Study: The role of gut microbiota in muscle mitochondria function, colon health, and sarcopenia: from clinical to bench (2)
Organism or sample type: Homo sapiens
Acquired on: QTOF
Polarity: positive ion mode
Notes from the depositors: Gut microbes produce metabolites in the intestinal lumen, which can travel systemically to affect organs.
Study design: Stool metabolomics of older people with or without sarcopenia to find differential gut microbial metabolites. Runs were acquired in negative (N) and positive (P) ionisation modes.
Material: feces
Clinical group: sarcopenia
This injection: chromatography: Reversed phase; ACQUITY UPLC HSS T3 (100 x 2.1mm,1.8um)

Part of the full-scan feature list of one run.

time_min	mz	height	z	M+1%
5.29	309.087	4.4e2	-	-
5.29	281.174	3.7e2	-	-
5.29	283.189	3.7e2	-	-
5.30	211.169	4.0e2	-	-
5.30	561.338	3.7e2	-	-
5.30	291.195	3.2e2	-	-
5.31	484.352	1.1e3	-	-
5.31	629.292	5.4e2	-	-
5.31	577.334	4.5e2	-	-
5.31	293.185	3.8e2	-	-
5.31	327.215	2.8e2	-	-
5.32	155.038	8.8e2	-	-
5.32	237.040	8.7e2	-	-
5.32	377.280	7.4e2	-	-
5.32	313.027	5.5e2	-	-
5.32	222.147	3.3e2	-	-
5.32	405.178	6.3e2	-	-
5.32	232.094	6.0e2	-	-
5.32	196.064	5.6e2	-	-
5.32	254.190	4.9e2	-	-
5.32	257.222	4.7e2	-	-
5.33	305.177	3.5e2	-	-
5.34	189.022	6.7e2	-	-
5.35	195.039	1.1e3	-	-
5.35	271.026	4.7e2	-	-
5.36	627.337	3.7e2	-	-
5.37	448.304	7.2e2	-	-
5.37	587.296	3.7e2	-	-
5.38	607.302	1.3e3	1	46
5.39	634.319	4.1e2	-	-
5.39	305.173	4.0e2	-	-
5.40	292.227	4.6e2	-	-
5.40	186.119	3.1e2	-	-
5.41	480.313	3.5e2	-	-
5.42	225.148	3.4e2	-	-
5.42	577.333	2.7e2	-	-
5.44	573.339	5.6e2	-	-
5.44	130.159	4.0e2	-	-
5.44	425.252	3.3e2	-	-
5.45	401.206	1.2e3	-	-
5.45	385.212	6.8e2	-	-
5.45	235.131	4.2e2	-	-
5.46	425.204	5.5e2	-	-
5.46	623.377	2.9e2	-	-
5.47	267.195	6.9e2	-	-
5.47	611.341	3.0e2	-	-
5.47	565.368	2.6e2	-	-
5.48	427.266	3.7e2	-	-
5.48	281.174	3.1e2	-	-
5.48	594.334	3.0e2	-	-
5.49	265.142	2.5e2	-	-
5.50	451.101	1.2e3	-	-
5.50	395.217	6.7e2	-	-
5.51	613.394	9.1e2	-	-
5.51	122.096	8.3e2	-	-
5.51	609.321	4.8e2	-	-
5.51	627.374	4.1e2	-	-
5.52	345.157	1.1e3	-	-
5.52	181.086	5.7e2	-	-
5.52	611.378	5.6e2	-	-
5.52	247.179	4.6e2	-	-
5.52	327.168	4.4e2	-	-
5.53	345.178	4.6e2	-	-
5.54	271.239	5.2e2	-	-
5.55	581.367	9.1e2	1	35
5.56	395.290	1.7e3	1	24
5.56	320.295	1.1e3	-	-
5.56	493.400	8.1e2	-	-
5.56	362.196	7.1e2	-	-
5.56	295.151	3.6e2	-	-
5.57	225.148	2.9e2	-	-
5.57	321.168	2.8e2	-	-
5.58	401.222	8.7e2	-	-
5.58	577.333	3.0e2	-	-
5.58	293.066	2.8e2	-	-
5.59	229.142	8.6e2	-	-
5.59	278.175	8.5e2	-	-
5.59	241.105	5.8e2	-	-
5.59	275.054	3.6e2	-	-
5.59	186.119	3.3e2	-	-
5.59	276.159	3.2e2	-	-
5.59	383.203	3.0e2	-	-
5.60	377.280	5.6e2	-	-
5.61	695.397	8.3e2	-	-
5.61	193.122	4.3e2	-	-
5.61	627.337	3.6e2	-	-
5.61	315.048	2.5e2	-	-
5.61	210.113	8.9e2	-	-
5.61	399.321	5.9e2	-	-
5.61	347.183	4.8e2	-	-
5.61	697.340	3.7e2	-	-
5.62	335.195	4.7e2	-	-
5.62	353.206	3.8e2	-	-
5.62	99.980	2.8e2	-	-
5.63	264.233	1.6e3	-	-
5.63	489.281	4.4e2	-	-
5.63	253.142	3.1e2	-	-
5.64	130.024	1.0e3	-	-
5.65	369.224	5.7e2	-	-
5.65	279.157	4.7e2	-	-
5.65	111.000	4.7e2	-	-
5.65	467.300	3.9e2	-	-
5.66	540.342	1.2e3	-	-
5.66	256.964	1.4e3	-	-
5.66	225.184	3.3e2	-	-
5.66	240.987	2.8e2	-	-
5.66	255.159	2.8e2	-	-
5.67	365.193	6.0e2	-	-
5.68	239.164	5.9e2	-	-
5.68	81.070	5.1e2	-	-
5.70	398.341	5.5e2	-	-
5.70	397.212	4.0e2	-	-
5.71	309.167	6.2e2	-	-
5.72	247.168	3.2e2	-	-
5.73	527.313	1.1e3	1	35
5.73	417.314	3.8e2	-	-
5.74	186.119	2.9e2	-	-
5.75	204.099	8.4e2	-	-
5.75	127.076	3.2e2	-	-
5.75	580.355	3.1e2	-	-
5.76	407.297	3.8e2	-	-
5.76	643.331	3.2e2	-	-
5.76	225.148	3.1e2	-	-
5.76	209.154	7.8e2	-	-
5.76	227.164	7.6e2	-	-
5.76	579.268	4.6e2	-	-
5.76	335.159	3.5e2	-	-
5.77	249.146	6.7e2	-	-
5.77	335.196	3.9e2	-	-
5.78	474.321	4.6e2	-	-
5.78	359.326	4.6e2	-	-
5.79	229.141	3.1e2	-	-
5.80	244.191	1.7e3	-	-
5.80	420.228	7.8e2	-	-
5.81	283.190	4.7e2	-	-
5.81	342.227	4.0e2	-	-
5.81	545.179	5.3e2	-	-
5.82	637.321	1.3e3	1	36
5.82	279.232	4.9e2	-	-
5.83	407.299	1.1e3	-	-
5.83	382.153	9.4e2	-	-
5.83	381.310	9.1e2	-	-
5.83	478.352	8.6e2	-	-
5.83	436.223	5.1e2	-	-
5.84	275.175	9.6e2	-	-
5.84	321.216	3.9e2	-	-
5.85	225.148	2.9e2	-	-
5.85	577.334	2.4e2	-	-
5.86	373.274	7.9e2	-	-
5.86	594.335	3.2e2	-	-
5.86	355.263	2.8e2	-	-
5.86	211.133	2.5e2	-	-
5.86	225.184	4.1e2	-	-
5.86	464.373	2.4e2	-	-
5.87	265.179	9.9e2	-	-
5.87	353.230	7.1e2	-	-
5.87	385.227	5.7e2	-	-
5.87	491.297	4.1e2	-	-
5.87	607.310	2.8e2	-	-
5.88	545.343	3.2e2	-	-
5.89	549.373	2.7e2	-	-
5.90	354.264	9.4e2	-	-
5.90	360.238	5.6e2	-	-
5.90	186.119	3.5e2	-	-
5.90	293.173	2.9e2	-	-
5.91	547.359	4.9e2	-	-
5.91	318.228	5.1e2	-	-
5.91	251.162	2.6e2	-	-
5.94	130.159	3.7e2	-	-
5.95	611.343	8.7e2	-	-
5.95	300.217	4.6e2	-	-
5.96	241.180	4.6e2	-	-
5.96	229.142	3.2e2	-	-
5.96	633.324	2.8e2	-	-
5.96	247.168	3.2e2	-	-
5.97	380.298	3.4e2	-	-
5.98	325.200	5.3e2	-	-
5.98	82.999	3.0e2	-	-
6.00	281.174	4.0e2	-	-
6.01	355.245	1.3e3	-	-
6.01	187.064	2.6e2	-	-
6.01	240.988	2.5e2	-	-
6.01	293.172	2.7e2	-	-
6.02	297.242	4.4e2	-	-
6.03	298.274	1.2e3	-	-
6.03	470.373	3.5e2	-	-
6.04	470.264	8.5e2	-	-
6.04	349.198	6.5e2	-	-
6.04	397.227	6.0e2	-	-
6.04	99.980	2.6e2	-	-
6.05	545.343	3.3e2	-	-
6.05	275.175	1.5e3	1	21
6.05	297.158	7.4e2	-	-
6.05	260.128	5.2e2	-	-
6.05	299.136	4.4e2	-	-
6.05	107.071	3.0e2	-	-
6.06	398.341	1.4e3	1	29
6.06	150.092	4.3e2	-	-
6.06	535.322	3.3e2	-	-
6.06	207.137	2.5e2	-	-
